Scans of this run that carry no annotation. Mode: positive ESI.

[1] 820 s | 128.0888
128.089;10% 123.084;3% 121.068;3% 105.073;100% 104.951;2% 100.076;3% 100.058;2% 96.995;5% 95.052;3% 93.037;36% 87.062;3% 85.007;8% 83.086;2% 82.065;7% 81.000;15% 79.021;5% 77.042;100% 75.026;6% 62.990;11% 61.011;3% 59.031;6%

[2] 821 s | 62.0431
62.048;16% 62.043;100% 62.037;79%

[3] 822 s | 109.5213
96.009;30% 90.948;3% 87.004;100% 86.006;4% 77.999;5% 72.937;3%

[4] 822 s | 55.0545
55.054;100% 53.039;40% 53.003;20% 51.023;2%

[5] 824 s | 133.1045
133.101;54% 119.957;6% 118.968;6% 117.959;20% 112.018;4% 110.025;6% 110.017;4% 108.011;4% 107.013;11% 105.070;32% 101.011;5% 99.006;39% 98.007;100% 93.036;3% 91.054;18% 90.001;32% 89.002;79% 88.022;9% 79.996;7% 77.042;8%

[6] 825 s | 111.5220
109.027;6% 107.012;9% 106.963;2% 106.015;12% 98.007;80% 97.009;100% 89.002;62% 88.952;9% 88.004;89% 79.996;3% 78.998;4% 70.942;16% 59.930;2% 57.935;4%

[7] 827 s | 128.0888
128.089;9% 123.084;4% 121.068;3% 105.073;100% 100.058;2% 96.995;6% 95.052;2% 93.036;36% 87.062;2% 85.007;6% 82.065;3% 81.000;15% 79.021;5% 77.042;93% 75.026;5% 62.990;11% 61.011;3% 59.031;6%

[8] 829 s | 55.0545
55.054;100% 53.039;34% 53.002;16%

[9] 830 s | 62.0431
62.043;100% 53.551;3%

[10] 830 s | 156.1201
133.104;37% 123.083;3% 121.068;3% 114.965;2% 113.963;2% 105.073;100% 93.037;4% 87.062;3% 77.042;11% 72.937;2%

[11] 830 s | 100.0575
100.057;20% 98.007;5% 97.009;6% 96.995;4% 95.016;6% 93.036;39% 89.002;4% 88.004;5% 81.000;8% 79.021;20% 77.042;100% 77.005;2% 75.026;13% 62.990;8% 61.011;13% 59.031;16%

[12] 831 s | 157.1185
134.106;9% 133.975;46% 133.104;4% 116.972;3% 115.964;100% 110.958;2% 106.077;8% 106.072;14% 105.073;20% 92.948;17% 77.042;3% 74.938;24%

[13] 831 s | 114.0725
108.958;17% 104.082;3% 100.006;3% 91.057;25% 90.948;62% 86.071;13% 73.047;6% 72.937;100%

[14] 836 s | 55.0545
55.054;100% 53.039;32% 53.002;17%

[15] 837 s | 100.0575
100.058;19% 98.007;2% 97.009;2% 96.995;4% 95.016;6% 93.037;40% 81.000;9% 79.021;20% 77.042;100% 77.005;2% 75.026;14% 62.990;7% 61.011;13% 59.031;16%

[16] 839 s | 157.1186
134.107;13% 133.974;52% 133.104;4% 116.972;3% 115.964;100% 110.959;3% 106.077;13% 106.072;14% 105.073;24% 92.948;16% 78.041;3% 77.042;3% 74.937;27%

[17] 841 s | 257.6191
234.105;28% 225.099;100% 216.094;23% 92.080;8% 69.931;5% 57.070;23% 56.998;5% 55.938;4%

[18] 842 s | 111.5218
109.027;4% 107.012;11% 106.015;15% 98.007;72% 97.009;100% 89.002;52% 88.004;66% 78.999;2% 70.942;3% 57.935;4%

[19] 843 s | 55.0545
55.054;100% 53.039;39% 53.002;14%

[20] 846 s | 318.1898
292.341;37% 277.177;83% 246.079;57% 185.782;37% 113.060;100% 84.095;30% 73.924;32% 69.914;27%

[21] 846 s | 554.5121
554.520;100% 536.502;18% 481.346;9% 316.283;36% 298.274;94% 280.263;90% 270.242;9% 263.237;8% 262.253;12% 252.231;14% 251.236;11% 250.253;10% 242.247;13% 200.986;7% 184.073;26% 109.101;9% 102.055;21% 95.085;8% 92.082;9% 84.044;11% 60.045;87% 57.070;9%

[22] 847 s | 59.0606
59.061;100% 51.789;3% 50.874;4%

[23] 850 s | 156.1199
133.104;33% 132.976;8% 131.974;14% 123.084;5% 114.965;19% 113.964;21% 105.073;100% 90.947;9% 87.079;5% 87.063;7% 77.042;8% 73.938;11% 72.937;9%

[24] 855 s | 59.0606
59.069;25% 59.061;100% 59.049;26%

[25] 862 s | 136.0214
136.021;100% 109.076;3% 95.060;3% 91.054;1% 68.050;1% 64.892;1% 54.062;1%

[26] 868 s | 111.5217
109.028;8% 107.012;9% 106.015;12% 104.952;2% 98.007;78% 97.009;100% 89.002;62% 88.004;83% 79.996;3% 78.999;4% 69.070;2% 59.930;2% 57.935;4%

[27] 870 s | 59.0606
59.061;100% 56.910;4% 55.158;5%

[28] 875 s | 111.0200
109.027;5% 106.015;11% 97.009;100% 88.004;77% 78.999;2% 70.065;3% 57.935;3%

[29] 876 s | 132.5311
119.031;5% 118.967;6% 117.959;22% 115.964;4% 110.025;6% 107.012;11% 105.070;2% 101.011;5% 100.014;3% 98.007;100% 97.009;11% 92.082;3% 89.002;98% 88.021;2% 88.004;11% 86.096;5% 79.996;5%

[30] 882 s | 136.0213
136.021;100% 109.076;2% 96.068;1% 95.868;1% 95.060;2% 94.064;1% 79.926;1% 68.050;1% 64.957;1% 50.943;1%

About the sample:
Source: Homo sapiens
Preparation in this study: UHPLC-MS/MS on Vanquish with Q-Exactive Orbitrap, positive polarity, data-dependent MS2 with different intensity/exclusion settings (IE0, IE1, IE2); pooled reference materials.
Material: saliva
Method: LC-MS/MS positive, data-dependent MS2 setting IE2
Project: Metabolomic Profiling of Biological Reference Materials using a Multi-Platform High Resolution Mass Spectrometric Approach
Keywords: Metabolomics, Biofluid
Accession: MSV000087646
